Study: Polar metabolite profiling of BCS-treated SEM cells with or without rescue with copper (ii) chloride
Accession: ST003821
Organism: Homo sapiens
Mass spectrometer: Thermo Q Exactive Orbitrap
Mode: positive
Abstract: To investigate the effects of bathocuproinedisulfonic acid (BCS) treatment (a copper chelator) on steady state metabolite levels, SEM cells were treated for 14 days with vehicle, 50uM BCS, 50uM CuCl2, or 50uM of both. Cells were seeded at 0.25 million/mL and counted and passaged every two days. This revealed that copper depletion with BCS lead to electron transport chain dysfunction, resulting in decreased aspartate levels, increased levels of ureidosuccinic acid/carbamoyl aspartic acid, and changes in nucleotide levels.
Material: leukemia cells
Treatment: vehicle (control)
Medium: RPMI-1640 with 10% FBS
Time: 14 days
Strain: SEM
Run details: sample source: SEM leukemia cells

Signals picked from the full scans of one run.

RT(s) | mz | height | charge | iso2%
469 | 222.133 | 1.4e5 | - | -
469 | 391.959 | 7.0e4 | - | -
469 | 396.996 | 6.8e4 | - | -
469 | 261.121 | 6.7e4 | - | -
469 | 97.991 | 6.4e4 | - | -
469 | 151.050 | 6.1e4 | - | -
469 | 141.051 | 5.9e4 | - | -
469 | 295.057 | 5.4e4 | - | -
470 | 533.983 | 2.3e5 | - | -
470 | 123.040 | 1.3e5 | - | -
470 | 233.113 | 1.2e5 | - | -
470 | 261.108 | 1.1e5 | - | -
470 | 535.979 | 1.1e5 | - | -
470 | 176.128 | 8.5e4 | - | -
470 | 555.961 | 7.4e4 | - | -
470 | 261.144 | 6.1e4 | - | -
472 | 134.081 | 1.6e5 | - | -
472 | 274.103 | 1.5e5 | - | -
472 | 116.143 | 7.7e4 | - | -
472 | 251.988 | 7.0e4 | - | -
472 | 199.071 | 5.6e4 | - | -
472 | 381.170 | 5.5e4 | - | -
473 | 144.102 | 2.9e5 | - | -
473 | 201.087 | 2.3e5 | - | -
473 | 130.159 | 2.2e5 | - | -
473 | 146.165 | 1.3e5 | - | -
473 | 293.063 | 7.2e4 | - | -
473 | 193.155 | 6.1e4 | - | -
473 | 158.165 | 5.6e4 | - | -
475 | 277.089 | 6.7e5 | 1 | -
475 | 229.082 | 9.3e4 | - | -
476 | 173.092 | 4.9e5 | - | -
476 | 213.087 | 6.1e4 | - | -
478 | 202.082 | 6.7e4 | - | -
479 | 413.068 | 1.0e5 | - | -
479 | 161.056 | 6.5e4 | - | -
479 | 317.047 | 5.5e4 | - | -
481 | 209.003 | 3.8e5 | - | -
481 | 297.057 | 3.5e5 | - | -
481 | 380.147 | 2.1e5 | - | -
481 | 391.086 | 1.9e5 | - | -
481 | 313.031 | 1.5e5 | - | -
481 | 231.097 | 1.3e5 | - | -
481 | 597.970 | 1.1e5 | - | -
481 | 224.977 | 8.9e4 | - | -
481 | 368.970 | 8.5e4 | - | -
481 | 375.090 | 8.0e4 | - | -
481 | 326.106 | 5.5e4 | - | -
482 | 257.066 | 5.0e5 | - | -
482 | 244.129 | 1.6e5 | - | -
482 | 249.108 | 1.3e5 | - | -
482 | 338.018 | 6.5e4 | - | -
484 | 174.204 | 1.8e5 | - | -
484 | 367.092 | 1.0e5 | - | -
484 | 355.063 | 9.5e4 | - | -
484 | 161.107 | 9.0e4 | - | -
484 | 206.194 | 8.0e4 | - | -
484 | 239.055 | 7.9e4 | - | -
484 | 302.086 | 7.8e4 | - | -
484 | 331.063 | 7.8e4 | - | -
485 | 148.097 | 3.4e5 | - | -
485 | 225.048 | 2.5e5 | - | -
485 | 130.086 | 2.0e5 | - | -
485 | 205.082 | 1.4e5 | - | -
485 | 245.077 | 1.4e5 | - | -
485 | 354.082 | 8.7e4 | - | -
487 | 211.019 | 4.8e5 | - | -
487 | 361.054 | 4.7e5 | - | -
487 | 232.081 | 3.7e5 | - | -
487 | 154.044 | 3.7e5 | - | -
487 | 194.118 | 3.1e5 | - | -
487 | 144.138 | 2.7e5 | - | -
487 | 121.040 | 2.2e5 | - | -
487 | 174.063 | 2.0e5 | - | -
487 | 306.014 | 2.0e5 | - | -
487 | 74.023 | 1.4e5 | - | -
487 | 360.057 | 1.4e5 | - | -
487 | 237.196 | 1.2e5 | - | -
487 | 247.079 | 1.0e5 | - | -
487 | 143.118 | 9.3e4 | - | -
487 | 159.040 | 9.2e4 | - | -
488 | 205.191 | 6.6e5 | - | -
488 | 247.129 | 5.9e5 | - | -
488 | 139.050 | 3.8e5 | - | -
488 | 356.098 | 3.7e5 | - | -
488 | 362.073 | 3.6e5 | - | -
488 | 379.043 | 3.1e5 | - | -
488 | 357.117 | 2.4e5 | - | -
488 | 371.048 | 1.8e5 | - | -
488 | 222.097 | 1.8e5 | - | -
488 | 379.029 | 1.6e5 | - | -
488 | 377.098 | 1.5e5 | - | -
488 | 164.995 | 1.4e5 | - | -
488 | 171.064 | 1.3e5 | - | -
488 | 112.076 | 1.2e5 | - | -
488 | 175.071 | 9.7e4 | - | -
488 | 334.112 | 9.6e4 | - | -
488 | 385.051 | 9.5e4 | - | -
490 | 327.107 | 5.7e5 | - | -
490 | 332.063 | 5.3e5 | - | -
